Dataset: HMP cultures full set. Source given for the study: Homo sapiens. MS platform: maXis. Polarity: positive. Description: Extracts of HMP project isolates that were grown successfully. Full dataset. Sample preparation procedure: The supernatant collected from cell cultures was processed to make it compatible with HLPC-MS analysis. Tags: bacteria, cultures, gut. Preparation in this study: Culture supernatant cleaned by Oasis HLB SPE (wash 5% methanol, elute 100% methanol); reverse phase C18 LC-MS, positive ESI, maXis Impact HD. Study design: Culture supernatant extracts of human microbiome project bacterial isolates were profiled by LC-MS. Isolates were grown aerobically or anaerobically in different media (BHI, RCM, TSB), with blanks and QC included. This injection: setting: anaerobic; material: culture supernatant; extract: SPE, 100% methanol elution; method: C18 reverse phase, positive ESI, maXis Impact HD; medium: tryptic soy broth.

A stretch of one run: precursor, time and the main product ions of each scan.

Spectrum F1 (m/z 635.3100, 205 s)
86.098	5
116.073	11
129.060	3
131.078	3
136.075	6
197.131	4
229.153	8
230.116	5
233.126	12
240.047	3
261.126	9
357.182	100
358.183	28
359.178	3
365.208	3
376.189	7
492.234	4
520.250	13
533.294	4
573.344	3
632.814	4
635.309	4

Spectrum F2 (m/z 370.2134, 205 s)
128.111	5
143.078	6
150.111	10
160.051	27
178.063	64
179.065	17
183.151	11
188.048	13
196.076	5
205.075	8
206.057	38
207.059	16
211.145	23
229.156	82
230.160	8
242.140	11
243.148	6
273.137	100
274.137	16
301.128	72
302.141	7
303.141	8

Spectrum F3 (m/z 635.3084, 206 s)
116.074	20
185.111	7
195.127	6
229.153	6
230.114	6
233.131	11
234.133	11
244.127	6
260.128	4
261.122	5
357.184	100
358.185	20
358.217	10
359.188	6
360.206	5
376.188	14
410.197	5
492.251	5
520.257	11
577.320	6
632.301	5
635.313	8

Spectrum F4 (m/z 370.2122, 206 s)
86.097	15
97.065	7
122.098	6
149.145	8
160.054	16
178.058	31
183.146	12
184.077	11
206.055	41
211.142	18
229.154	55
231.160	7
269.143	7
273.137	89
274.142	15
301.130	100
302.132	12
321.137	7
334.158	8
351.205	9
356.166	7
368.204	10

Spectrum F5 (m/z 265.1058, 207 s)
121.093	10
134.073	11
166.083	14
167.090	7
176.033	14
193.058	12
194.100	8
212.999	12
219.130	11
226.004	5
237.100	7
241.118	10
249.111	9
263.127	13
265.108	100

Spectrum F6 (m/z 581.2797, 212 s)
97.033	4
177.103	8
192.081	5
197.106	4
265.042	7
288.138	5
297.148	8
331.662	5
340.672	11
345.173	6
346.679	4
383.133	4
395.695	11
413.129	5
445.287	4
482.726	10
496.214	5
503.295	4
531.745	28
532.240	9
532.743	9
581.278	100

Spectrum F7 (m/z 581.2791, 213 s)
84.044	32
116.080	20
120.083	26
161.068	20
191.117	21
209.079	21
217.138	23
230.115	21
237.072	23
245.115	38
271.056	24
331.662	23
396.201	37
484.224	21
500.236	26
510.338	21
522.747	39
525.714	21
531.749	66
532.249	42
578.362	22
581.272	100

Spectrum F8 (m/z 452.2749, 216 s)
120.080	15
133.063	26
136.104	11
174.022	17
180.103	20
187.026	12
194.120	100
195.146	11
196.168	13
225.155	15
226.049	12
231.166	11
232.953	12
265.194	15
292.166	10
293.182	26
307.202	48
309.102	10
321.188	11
367.118	10
450.158	12
452.278	28

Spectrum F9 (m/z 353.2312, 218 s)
84.088	9
86.055	15
98.059	8
120.088	10
122.027	12
145.107	16
159.093	7
165.139	9
167.107	9
183.907	7
228.088	9
229.182	11
249.022	10
270.186	8
285.114	10
301.161	8
307.071	7
308.139	16
309.140	10
351.087	8
351.211	11
353.228	100

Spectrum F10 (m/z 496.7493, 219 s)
110.977	8
119.088	12
121.101	15
129.053	12
142.999	11
170.998	9
175.153	9
189.010	12
203.027	8
231.019	15
249.031	20
305.023	11
331.210	9
412.216	12
412.710	10
423.357	9
476.236	24
476.738	24
477.239	11
485.241	100
485.740	55
486.239	37

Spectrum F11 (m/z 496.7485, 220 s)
85.030	8
121.103	12
136.074	14
156.989	7
170.996	22
175.150	14
205.183	9
229.161	7
249.031	22
265.053	10
286.171	11
336.188	7
369.209	9
383.049	9
451.061	10
457.143	7
476.236	34
476.735	26
485.241	100
485.743	88
486.241	34
496.749	13

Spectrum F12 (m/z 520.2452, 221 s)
125.080	5
136.080	12
163.121	5
208.100	5
229.154	5
240.088	5
249.159	5
261.189	5
292.140	6
318.110	6
333.147	6
364.163	5
390.995	6
392.178	5
397.089	4
431.725	5
463.244	6
463.705	35
464.205	16
465.698	5
485.232	5
520.246	100

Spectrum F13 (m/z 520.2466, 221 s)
86.099	14
125.038	10
136.074	9
166.087	12
171.047	9
177.021	9
203.122	10
210.066	12
211.144	9
215.042	10
229.159	21
280.051	11
345.662	9
361.050	11
391.182	9
403.169	10
438.149	11
445.159	11
463.699	36
464.206	49
464.711	11
520.242	100

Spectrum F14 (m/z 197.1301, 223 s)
84.963	8
86.060	9
95.976	7
98.061	10
109.103	7
124.112	22
139.124	7
141.138	7
153.107	6
156.962	10
169.131	6
197.128	100

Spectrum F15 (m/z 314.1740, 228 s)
83.085	34
98.970	42
108.048	38
109.100	29
142.058	26
157.882	26
165.103	35
181.080	49
184.123	37
188.119	34
197.098	28
200.112	42
217.136	28
220.102	32
237.090	31
252.948	51
261.105	29
261.170	46
268.097	100
271.137	48
277.278	40
278.946	38

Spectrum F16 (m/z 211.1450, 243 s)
86.097	15
98.061	12
99.067	6
114.093	6
114.972	6
125.987	4
131.000	7
138.128	11
140.145	4
146.995	5
154.065	6
168.981	6
180.996	6
183.153	9
211.147	100

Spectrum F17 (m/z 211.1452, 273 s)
86.099	17
98.058	11
114.095	4
117.019	9
125.073	7
133.974	5
135.095	6
145.014	6
149.941	6
151.103	4
154.076	7
160.923	6
166.122	4
168.914	8
183.149	6
186.926	7
189.048	6
193.082	6
211.147	100

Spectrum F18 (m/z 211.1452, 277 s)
86.095	9
98.060	10
111.082	5
114.093	5
130.068	5
137.071	7
138.126	5
149.948	9
154.070	4
162.011	6
164.072	8
167.120	7
169.085	4
183.150	5
211.147	100

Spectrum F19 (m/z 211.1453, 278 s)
93.047	8
97.044	8
98.061	11
110.068	6
115.999	4
118.999	8
160.007	12
167.024	7
175.037	7
178.014	8
183.148	8
211.147	100

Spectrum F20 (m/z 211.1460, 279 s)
86.099	9
98.053	6
98.097	11
122.083	8
123.062	8
137.027	13
138.126	6
139.134	8
155.080	8
155.154	5
183.152	8
211.143	100

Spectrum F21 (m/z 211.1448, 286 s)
86.081	8
98.061	17
114.097	11
125.108	9
131.015	9
138.128	7
141.103	8
167.865	5
183.151	8
192.096	7
211.143	100

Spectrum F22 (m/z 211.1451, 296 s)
86.097	52
114.090	8
117.952	8
125.992	18
138.116	7
149.946	10
150.900	7
154.064	7
179.100	13
183.148	20
186.927	7
211.148	100

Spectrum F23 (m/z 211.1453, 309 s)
78.926	6
81.077	7
86.103	15
98.977	6
114.092	16
117.991	8
133.020	12
138.134	11
140.142	7
141.093	12
147.091	5
154.072	9
165.041	5
169.062	14
183.148	10
184.829	7
185.100	8
211.147	100

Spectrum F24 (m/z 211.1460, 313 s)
85.046	10
86.094	7
98.065	10
114.091	7
138.127	15
154.081	16
164.990	7
166.023	9
166.123	9
170.074	9
170.193	6
183.152	10
202.121	11
211.146	100

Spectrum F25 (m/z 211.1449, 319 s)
98.054	10
118.002	6
134.994	10
154.081	7
155.153	5
173.095	4
183.151	14
205.039	4
211.147	100

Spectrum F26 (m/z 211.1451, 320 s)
85.056	6
86.085	6
86.095	6
90.903	5
98.064	10
125.984	7
132.103	6
140.143	6
149.064	7
153.005	8
154.075	12
155.089	8
178.039	6
183.154	7
184.001	13
211.147	100

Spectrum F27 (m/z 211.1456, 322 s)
98.060	17
116.057	8
154.077	14
166.121	6
183.152	6
205.013	6
211.148	100

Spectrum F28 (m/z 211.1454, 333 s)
84.959	5
86.097	30
110.067	7
114.078	3
115.963	7
128.088	8
143.003	6
145.061	11
151.037	5
154.072	6
155.153	5
161.119	6
168.144	7
183.149	11
184.152	7
186.991	6
193.141	6
195.140	6
211.142	100

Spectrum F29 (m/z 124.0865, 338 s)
83.061	14
124.088	100

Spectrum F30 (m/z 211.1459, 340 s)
86.095	36
98.058	8
99.989	5
124.990	6
127.084	6
168.920	6
184.137	5
185.027	8
192.068	5
195.025	7
200.050	7
211.144	100
